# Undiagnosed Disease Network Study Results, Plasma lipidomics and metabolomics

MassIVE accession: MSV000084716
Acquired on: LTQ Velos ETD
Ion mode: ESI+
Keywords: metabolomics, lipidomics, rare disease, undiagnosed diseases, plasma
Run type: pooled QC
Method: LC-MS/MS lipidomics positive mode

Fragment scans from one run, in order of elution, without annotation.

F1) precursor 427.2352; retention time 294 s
TOP [> 50 %]	328.8341
MID [5–20 %]	111.0442 / 129.0540 / 226.8865 / 306.8521
LOW [≤ 5 %]	111.1149 / 131.1282 / 132.0240 / 156.0296 / 175.8470 / 181.0851 / 214.8893 / 219.1080 / 221.1883 / 307.9271

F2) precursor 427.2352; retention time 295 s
TOP [> 50 %]	269.1002 / 409.1526
HIGH [20–50 %]	287.1998 / 328.8992 / 410.0774
MID [5–20 %]	110.9858 / 129.0076 / 184.9788 / 239.0392 / 297.1093 / 314.1267 / 343.1267 / 353.2344 / 367.3691 / 369.1597 / 373.3038 / 391.2491 / 418.4941

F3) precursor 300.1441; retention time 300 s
TOP [> 50 %]	282.1437 / 283.0880
HIGH [20–50 %]	188.0586 / 244.2729 / 264.3184
MID [5–20 %]	98.0942 / 109.0378 / 156.1849 / 166.1934 / 176.1286 / 198.0602 / 205.0869 / 225.8701 / 240.9361 / 256.2830 / 258.2524 / 268.2907 / 271.1745

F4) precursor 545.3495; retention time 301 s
TOP [> 50 %]	449.0335 / 450.0882 / 485.1797 / 489.0735
HIGH [20–50 %]	393.9953 / 527.2113
MID [5–20 %]	181.0316 / 282.1049 / 392.9391 / 415.1671 / 416.2284 / 447.1706 / 463.1727 / 482.1274 / 483.1614 / 486.3536 / 488.3029 / 536.4974

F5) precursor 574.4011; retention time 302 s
TOP [> 50 %]	413.7729 / 493.7454
HIGH [20–50 %]	134.9727 / 154.9575 / 169.1478 / 186.0226 / 465.3313 / 505.9201 / 518.9288 / 533.0642

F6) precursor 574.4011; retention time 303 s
TOP [> 50 %]	487.2086 / 516.5756 / 555.5397 / 556.5994 / 557.4036
HIGH [20–50 %]	311.2046 / 488.9975 / 511.1871 / 514.2964 / 539.3876 / 565.2313
MID [5–20 %]	327.2054 / 328.7842 / 425.3740 / 494.3877 / 530.3647 / 538.2337 / 542.3727

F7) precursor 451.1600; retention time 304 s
TOP [> 50 %]	331.1306 / 387.1935 / 395.1017 / 433.1544
HIGH [20–50 %]	377.0916 / 451.1645
MID [5–20 %]	165.0313 / 175.0155 / 231.0783 / 313.1201 / 321.0289 / 339.0396 / 369.1827
LOW [≤ 5 %]	117.0101 / 135.0207 / 147.0209 / 275.0682

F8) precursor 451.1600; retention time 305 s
TOP [> 50 %]	387.0852 / 395.0102 / 433.0574
MID [5–20 %]	331.0601 / 394.0328
LOW [≤ 5 %]	376.9962 / 432.4369

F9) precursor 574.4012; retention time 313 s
TOP [> 50 %]	486.2617 / 487.4273 / 488.3990 / 537.9780 / 556.3318 / 557.2111
HIGH [20–50 %]	279.3443 / 458.2742 / 463.4982 / 489.1506 / 495.4223 / 514.4225 / 518.3879 / 528.2933 / 542.7558 / 565.5456
MID [5–20 %]	184.1248 / 426.7768

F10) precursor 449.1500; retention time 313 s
TOP [> 50 %]	393.0866 / 449.1473
HIGH [20–50 %]	260.9925 / 337.0240
MID [5–20 %]	328.8341 / 431.3516
LOW [≤ 5 %]	147.1172 / 413.3407

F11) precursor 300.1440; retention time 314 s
TOP [> 50 %]	282.1563 / 283.1908
MID [5–20 %]	168.0788 / 223.2473 / 240.0735 / 243.2458 / 244.2034 / 254.1359 / 264.1657 / 265.2487 / 272.1974
LOW [≤ 5 %]	121.8412 / 196.0468 / 198.1147 / 199.1795 / 222.0240 / 256.2748 / 283.8907

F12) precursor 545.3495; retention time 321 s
TOP [> 50 %]	489.1700
HIGH [20–50 %]	183.9691 / 485.2044 / 513.1426
MID [5–20 %]	164.9037 / 185.1184 / 212.8804 / 273.1643 / 279.1837 / 307.0719 / 322.2364 / 371.0056 / 397.3386 / 459.3770 / 486.6736 / 491.4395 / 505.2647 / 509.2520

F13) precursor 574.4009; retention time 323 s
TOP [> 50 %]	557.3629 / 574.4035
HIGH [20–50 %]	487.3650 / 511.4301 / 538.4326 / 556.3978
MID [5–20 %]	191.1837 / 417.0953 / 460.5321 / 475.9684 / 488.5036 / 489.3567 / 514.1813 / 516.6251 / 530.2379 / 539.4380 / 555.4465 / 565.4863

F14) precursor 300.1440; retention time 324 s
TOP [> 50 %]	282.0677 / 283.1457
HIGH [20–50 %]	168.0207 / 200.1722 / 240.0123 / 244.2015 / 258.8321 / 264.2345 / 265.1955
MID [5–20 %]	98.0880 / 100.1165 / 182.0703 / 188.1658 / 212.0904 / 229.0720 / 254.1002 / 268.0186 / 270.0241

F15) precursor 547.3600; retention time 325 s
TOP [> 50 %]	487.1538 / 529.2410 / 530.3179
HIGH [20–50 %]	448.9106 / 488.2834 / 511.3702
MID [5–20 %]	284.9642 / 357.2043 / 387.0902 / 405.3974 / 417.2146 / 433.2979 / 473.3119 / 491.2047 / 506.0153 / 515.2706 / 537.7429 / 538.3859

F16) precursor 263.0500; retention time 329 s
TOP [> 50 %]	245.2275
MID [5–20 %]	105.0819 / 109.1469 / 123.1143 / 135.0232 / 151.1613 / 164.8411 / 189.2090 / 205.0511 / 217.1697
LOW [≤ 5 %]	121.0816 / 137.1187 / 147.1951 / 161.1387 / 163.1912 / 183.1057 / 203.1757 / 246.1337

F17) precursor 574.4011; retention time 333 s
TOP [> 50 %]	471.0830 / 487.3828 / 556.4471
HIGH [20–50 %]	431.2473 / 557.4368 / 565.4954
MID [5–20 %]	165.0746 / 322.0239 / 369.2408 / 385.4290 / 488.3152 / 489.3625 / 512.3828 / 516.2768 / 528.5699 / 534.2961 / 538.3116 / 542.4177

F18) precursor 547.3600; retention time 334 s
TOP [> 50 %]	487.2538 / 529.4471 / 530.3429
HIGH [20–50 %]	448.8185 / 488.2921
MID [5–20 %]	266.8544 / 284.9677 / 387.1814 / 411.1033 / 417.2516 / 493.3438 / 503.2841 / 511.3144 / 515.3752 / 528.4572 / 538.7421 / 539.3862
LOW [≤ 5 %]	489.3063

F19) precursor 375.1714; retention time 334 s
TOP [> 50 %]	319.1093 / 375.1723
HIGH [20–50 %]	263.0469

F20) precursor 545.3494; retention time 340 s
TOP [> 50 %]	527.3194
HIGH [20–50 %]	341.1527 / 415.1965 / 460.1078 / 467.3313 / 485.3881
MID [5–20 %]	141.0909 / 185.0152 / 383.2110 / 391.4456 / 410.0212 / 425.8839 / 453.4956 / 479.7924 / 503.1337 / 509.5627 / 513.0726 / 545.3416

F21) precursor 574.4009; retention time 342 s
TOP [> 50 %]	487.2222 / 556.2749 / 574.3989
HIGH [20–50 %]	431.2828 / 488.3351 / 492.3670 / 514.1664 / 538.1362 / 542.3178 / 557.1761
MID [5–20 %]	225.1801 / 329.2544 / 363.0814 / 422.8286 / 438.2249 / 493.0433 / 499.4379 / 515.3381

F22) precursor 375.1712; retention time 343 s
TOP [> 50 %]	319.1094 / 375.1724
HIGH [20–50 %]	263.0469

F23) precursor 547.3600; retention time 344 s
TOP [> 50 %]	487.1566 / 529.3274 / 530.2737
MID [5–20 %]	343.3789 / 387.2806 / 399.1426 / 417.2016 / 431.1796 / 448.9694 / 488.2834 / 505.0033 / 512.4060 / 528.4163 / 538.5333
LOW [≤ 5 %]	251.2862 / 285.0072 / 459.0603 / 489.1879

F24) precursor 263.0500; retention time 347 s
TOP [> 50 %]	245.1653
MID [5–20 %]	123.1010 / 149.0453 / 151.0839 / 165.0873 / 189.1855 / 205.1382 / 231.1212
LOW [≤ 5 %]	133.0616 / 147.0312 / 161.1835 / 163.1031 / 177.1083 / 179.0520 / 193.1332 / 203.1765 / 217.1310 / 219.1425

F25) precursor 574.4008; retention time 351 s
TOP [> 50 %]	487.3208 / 556.5085 / 557.4609
HIGH [20–50 %]	419.3842 / 431.2446 / 452.3595 / 542.3930 / 555.8545
MID [5–20 %]	311.2405 / 329.3244 / 351.3634 / 442.3873 / 451.4494 / 488.4481 / 506.0239 / 511.4826 / 519.5718 / 569.4089

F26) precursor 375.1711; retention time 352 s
TOP [> 50 %]	319.1091 / 375.1721
HIGH [20–50 %]	263.0467

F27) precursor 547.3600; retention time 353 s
TOP [> 50 %]	487.2113 / 529.4131 / 530.4167 / 538.5686
HIGH [20–50 %]	488.3956
MID [5–20 %]	181.1733 / 284.8981 / 371.3705 / 449.1223 / 489.2252 / 503.2658 / 511.2040 / 512.3486 / 515.4320 / 528.5040
LOW [≤ 5 %]	337.3784 / 411.3097 / 432.2067

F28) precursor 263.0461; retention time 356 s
TOP [> 50 %]	245.2123
HIGH [20–50 %]	231.1686
MID [5–20 %]	121.0668 / 149.1482 / 165.1974 / 205.2261 / 216.8558 / 246.1303
LOW [≤ 5 %]	101.0979 / 123.0790 / 135.1221 / 163.1932 / 175.1389 / 183.0161 / 189.0371 / 203.0825 / 207.1299 / 227.0719

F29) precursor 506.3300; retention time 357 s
TOP [> 50 %]	377.1777 / 433.2405 / 489.3034
HIGH [20–50 %]	376.1751 / 432.2374
MID [5–20 %]	184.0731 / 375.1702
LOW [≤ 5 %]	146.9805 / 165.8880 / 170.2057 / 172.1289 / 221.1087 / 263.0260 / 323.0031 / 384.3073 / 389.3336 / 404.4971 / 431.2292

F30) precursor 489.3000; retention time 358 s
TOP [> 50 %]	376.1753 / 377.1781
MID [5–20 %]	320.1124 / 321.1145 / 375.1743 / 433.2413
LOW [≤ 5 %]	319.1110 / 432.2370

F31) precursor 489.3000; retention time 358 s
TOP [> 50 %]	433.1508
HIGH [20–50 %]	432.2183
MID [5–20 %]	376.0865 / 377.0841
LOW [≤ 5 %]	431.3333

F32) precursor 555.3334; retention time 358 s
TOP [> 50 %]	537.2239
HIGH [20–50 %]	487.3498 / 497.3232
MID [5–20 %]	267.0585 / 305.2713 / 313.3065 / 325.1334 / 341.3946 / 382.9980 / 456.2852 / 489.0450 / 495.3490 / 499.2408 / 503.2223 / 520.3654 / 532.2476 / 538.5263 / 546.7155

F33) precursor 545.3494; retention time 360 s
TOP [> 50 %]	527.4083
HIGH [20–50 %]	526.2869
MID [5–20 %]	255.1963 / 343.3103 / 371.3681 / 383.0543 / 469.5013 / 528.1514
LOW [≤ 5 %]	151.0605

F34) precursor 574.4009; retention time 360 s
TOP [> 50 %]	487.3470 / 488.3272
HIGH [20–50 %]	273.0094 / 312.1579 / 420.3755 / 431.2829 / 532.4358
MID [5–20 %]	209.0611 / 280.2938 / 313.1638 / 317.1728 / 401.4327 / 452.3856 / 486.3585 / 523.6000 / 539.6231 / 542.3707 / 557.4526

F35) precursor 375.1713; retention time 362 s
TOP [> 50 %]	319.1093 / 375.1723
HIGH [20–50 %]	263.0468

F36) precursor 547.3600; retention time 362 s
TOP [> 50 %]	487.2946
HIGH [20–50 %]	529.5212 / 530.3367
MID [5–20 %]	411.1454 / 449.0858 / 462.1245 / 488.3116 / 489.3246 / 539.1027
LOW [≤ 5 %]	341.2227 / 343.1437 / 371.2563 / 375.2072 / 441.4514 / 459.3423 / 511.3335 / 527.1681 / 528.7924

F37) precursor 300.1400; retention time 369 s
TOP [> 50 %]	282.2077 / 283.1678
HIGH [20–50 %]	240.0699 / 254.2818 / 265.0511 / 283.9721
MID [5–20 %]	97.0867 / 118.0798 / 125.1336 / 151.1756 / 178.9986 / 200.2232 / 213.0152 / 230.2593 / 241.2321 / 245.0950 / 253.2585 / 257.2440

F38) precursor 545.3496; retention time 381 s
TOP [> 50 %]	184.0734
MID [5–20 %]	185.0768 / 215.1282 / 255.2327
LOW [≤ 5 %]	297.3022 / 361.3569 / 475.0628 / 497.6696

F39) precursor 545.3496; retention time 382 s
TOP [> 50 %]	184.0596 / 527.3201
HIGH [20–50 %]	545.3533
MID [5–20 %]	124.9125 / 185.0604 / 215.1618 / 255.2054 / 415.2912 / 460.8598 / 484.4704 / 485.1774 / 486.2187 / 487.2781 / 489.1713 / 491.9099 / 509.4566 / 526.3429 / 528.4307

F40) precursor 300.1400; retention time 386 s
TOP [> 50 %]	282.2947 / 283.2332
HIGH [20–50 %]	240.2494 / 242.1609 / 264.1918
MID [5–20 %]	151.1001 / 212.1138 / 219.0111 / 223.1987 / 226.1175 / 239.2638 / 241.1273 / 244.2588 / 245.1834 / 250.1407 / 254.2016 / 258.0731 / 284.0854

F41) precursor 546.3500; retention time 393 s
TOP [> 50 %]	184.0733
HIGH [20–50 %]	185.0769 / 186.0777
MID [5–20 %]	104.1068 / 546.3467
LOW [≤ 5 %]	528.3379

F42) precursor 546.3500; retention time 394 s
TOP [> 50 %]	183.9707 / 528.2554
HIGH [20–50 %]	184.9870 / 527.2739 / 529.2584
MID [5–20 %]	185.9826
LOW [≤ 5 %]	124.9037 / 485.1932 / 526.2874

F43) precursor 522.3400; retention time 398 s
TOP [> 50 %]	184.0734
HIGH [20–50 %]	185.0770 / 186.0777
LOW [≤ 5 %]	104.1068 / 504.3358 / 522.3458

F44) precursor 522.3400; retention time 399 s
TOP [> 50 %]	184.0630 / 504.3253
HIGH [20–50 %]	185.0319 / 186.0161
MID [5–20 %]	503.3698
LOW [≤ 5 %]	486.4848 / 502.3347

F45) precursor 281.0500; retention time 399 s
TOP [> 50 %]	207.0929 / 263.2035
HIGH [20–50 %]	151.0783 / 281.0469
MID [5–20 %]	109.1309 / 111.1502 / 121.1026 / 123.0855 / 150.0549 / 195.2338 / 205.0552 / 223.0848 / 235.2223 / 253.2632 / 264.1738 / 265.1123 / 272.0959
LOW [≤ 5 %]	149.0147

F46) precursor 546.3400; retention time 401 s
TOP [> 50 %]	184.0734
HIGH [20–50 %]	104.1069 / 185.0771 / 186.0778
MID [5–20 %]	105.1102 / 167.9797 / 485.2044 / 528.3365 / 546.3460
LOW [≤ 5 %]	124.9999 / 185.9903 / 291.2319 / 503.2157

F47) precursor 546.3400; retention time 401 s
TOP [> 50 %]	527.2386 / 528.2441 / 529.2395
HIGH [20–50 %]	183.9858
MID [5–20 %]	184.9716 / 485.1261
LOW [≤ 5 %]	185.9432 / 526.3661

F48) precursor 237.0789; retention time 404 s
TOP [> 50 %]	219.2109
HIGH [20–50 %]	104.0564
MID [5–20 %]	105.1038 / 109.1200 / 159.1078 / 177.1091 / 179.1254 / 191.0508 / 218.1946
LOW [≤ 5 %]	123.0998 / 137.0935 / 153.1753 / 163.1015 / 167.1928 / 171.1207 / 201.1219

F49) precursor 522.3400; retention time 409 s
TOP [> 50 %]	184.0733
HIGH [20–50 %]	104.1068 / 185.0769 / 186.0777 / 522.3457
MID [5–20 %]	105.1101 / 504.3350
LOW [≤ 5 %]	339.2805

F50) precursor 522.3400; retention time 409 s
TOP [> 50 %]	504.2662
HIGH [20–50 %]	183.9859 / 503.2745
MID [5–20 %]	185.0006 / 185.9944
LOW [≤ 5 %]	502.2823

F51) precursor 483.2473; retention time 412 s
TOP [> 50 %]	184.0734 / 483.2484
HIGH [20–50 %]	104.1069 / 146.9819
MID [5–20 %]	185.0771 / 337.2742 / 464.3136
LOW [≤ 5 %]	105.1101 / 258.1100 / 299.2585 / 439.2217 / 465.3170

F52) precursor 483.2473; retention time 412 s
TOP [> 50 %]	464.2565
HIGH [20–50 %]	184.0181 / 465.2586
MID [5–20 %]	104.0336 / 146.8937 / 359.1925
LOW [≤ 5 %]	184.9866 / 337.2192 / 439.2362

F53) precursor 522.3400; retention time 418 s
TOP [> 50 %]	184.0733
HIGH [20–50 %]	104.1068 / 185.0770 / 186.0777 / 522.3459
MID [5–20 %]	105.1101 / 461.2051 / 504.3345

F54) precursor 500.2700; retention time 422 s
TOP [> 50 %]	457.2327
MID [5–20 %]	439.2223
LOW [≤ 5 %]	145.9979 / 337.2742

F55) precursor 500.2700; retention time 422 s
TOP [> 50 %]	439.1679 / 457.1638
MID [5–20 %]	482.1862 / 500.2650
LOW [≤ 5 %]	377.2258

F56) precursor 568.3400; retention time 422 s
TOP [> 50 %]	146.9819 / 509.2640
HIGH [20–50 %]	363.2899 / 455.2176 / 568.3395
MID [5–20 %]	184.0735 / 385.2715 / 456.2207
LOW [≤ 5 %]	104.1069 / 375.2507

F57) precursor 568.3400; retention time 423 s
TOP [> 50 %]	509.2096
MID [5–20 %]	455.1946
LOW [≤ 5 %]	385.2531 / 456.2016 / 550.3838

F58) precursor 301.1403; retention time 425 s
TOP [> 50 %]	240.2587 / 301.1433
MID [5–20 %]	157.1529 / 245.0472 / 255.2884 / 283.1769
LOW [≤ 5 %]	145.0283 / 179.1851 / 199.2058 / 201.2217 / 246.8241 / 257.0722

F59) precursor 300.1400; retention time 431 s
TOP [> 50 %]	282.2616 / 283.2035
HIGH [20–50 %]	211.1650 / 240.2178 / 241.2091
MID [5–20 %]	102.0225 / 128.0967 / 143.0424 / 168.9527 / 183.1042 / 188.1778 / 228.0422 / 247.1848 / 258.2165 / 265.2115
LOW [≤ 5 %]	99.0951 / 140.1063 / 281.2927

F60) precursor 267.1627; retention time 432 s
TOP [> 50 %]	249.1129
HIGH [20–50 %]	169.0312 / 207.0777 / 240.1227
MID [5–20 %]	109.0599 / 121.0938 / 123.0424 / 177.1337 / 179.1756 / 183.0878 / 193.1865 / 203.0276 / 208.0549 / 209.1873 / 211.1756 / 221.1452 / 231.1669 / 235.1556

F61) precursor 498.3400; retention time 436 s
TOP [> 50 %]	184.0733
HIGH [20–50 %]	185.0770 / 186.0777
LOW [≤ 5 %]	104.1068 / 124.9998 / 480.3351 / 498.3449

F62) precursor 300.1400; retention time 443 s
TOP [> 50 %]	254.1712 / 282.2223 / 283.0902
MID [5–20 %]	106.0542 / 129.9466 / 144.0667 / 158.1599 / 173.0734 / 198.9931 / 209.2422 / 210.0024 / 212.1950 / 236.8540 / 240.0491 / 255.2295 / 258.1498 / 268.1343 / 284.0665

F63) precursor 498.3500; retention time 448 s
TOP [> 50 %]	184.0735
HIGH [20–50 %]	104.1069 / 185.0770 / 186.0778 / 498.3459
MID [5–20 %]	105.1102 / 480.3354
LOW [≤ 5 %]	479.3333

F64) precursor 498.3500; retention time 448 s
TOP [> 50 %]	479.3435
HIGH [20–50 %]	184.0329 / 480.2908
MID [5–20 %]	104.0556 / 185.0615
LOW [≤ 5 %]	105.0480 / 186.0185

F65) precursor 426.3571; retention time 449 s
TOP [> 50 %]	367.2638
HIGH [20–50 %]	265.2397 / 283.1899 / 297.1770
MID [5–20 %]	157.0888 / 227.0943 / 241.1205 / 247.2261 / 255.1485 / 269.1407 / 311.2179 / 325.3799
LOW [≤ 5 %]	149.0257 / 153.0837 / 163.0984 / 167.0639 / 195.1456 / 409.2874

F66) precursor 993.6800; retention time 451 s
TOP [> 50 %]	104.1069 / 184.0735 / 497.3438
HIGH [20–50 %]	185.0770 / 496.3409 / 498.3459
MID [5–20 %]	105.1102 / 186.0778 / 478.3306 / 479.3332 / 480.3358
LOW [≤ 5 %]	124.9999 / 258.1104

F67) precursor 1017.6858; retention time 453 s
TOP [> 50 %]	184.0733
HIGH [20–50 %]	496.3401
MID [5–20 %]	104.1068 / 522.3558
LOW [≤ 5 %]	124.9998 / 478.3300

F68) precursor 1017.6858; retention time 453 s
TOP [> 50 %]	496.2986 / 522.2776
HIGH [20–50 %]	625.3732
MID [5–20 %]	478.3030 / 504.2928 / 510.3135 / 536.3228 / 679.3563
LOW [≤ 5 %]	958.6335

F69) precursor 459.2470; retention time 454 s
TOP [> 50 %]	459.2423
HIGH [20–50 %]	146.9168 / 313.2948
MID [5–20 %]	335.2881 / 415.2345
LOW [≤ 5 %]	314.3293 / 403.2615 / 416.2858 / 441.3323

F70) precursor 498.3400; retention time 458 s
TOP [> 50 %]	184.0733
HIGH [20–50 %]	104.1068 / 185.0769 / 186.0777 / 498.3455
MID [5–20 %]	105.1101 / 480.3347
LOW [≤ 5 %]	106.1105 / 315.2798

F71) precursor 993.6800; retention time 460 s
TOP [> 50 %]	104.1068 / 184.0733 / 497.3434
HIGH [20–50 %]	185.0770 / 496.3400 / 498.3456
MID [5–20 %]	105.1102 / 186.0778 / 478.3293 / 479.3317 / 480.3344
LOW [≤ 5 %]	124.9997 / 459.2475

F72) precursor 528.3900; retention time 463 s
TOP [> 50 %]	184.0733
HIGH [20–50 %]	104.1068
MID [5–20 %]	510.3874
LOW [≤ 5 %]	103.0534 / 125.0515 / 134.8694 / 241.8252 / 277.8110 / 317.0308 / 337.7117 / 511.3887 / 512.2495 / 513.3184

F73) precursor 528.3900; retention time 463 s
TOP [> 50 %]	511.3630
HIGH [20–50 %]	184.0425 / 510.3953

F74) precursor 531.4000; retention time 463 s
TOP [> 50 %]	184.0734 / 531.4058
HIGH [20–50 %]	104.1069 / 185.0770 / 186.0778
MID [5–20 %]	105.1102 / 513.3948
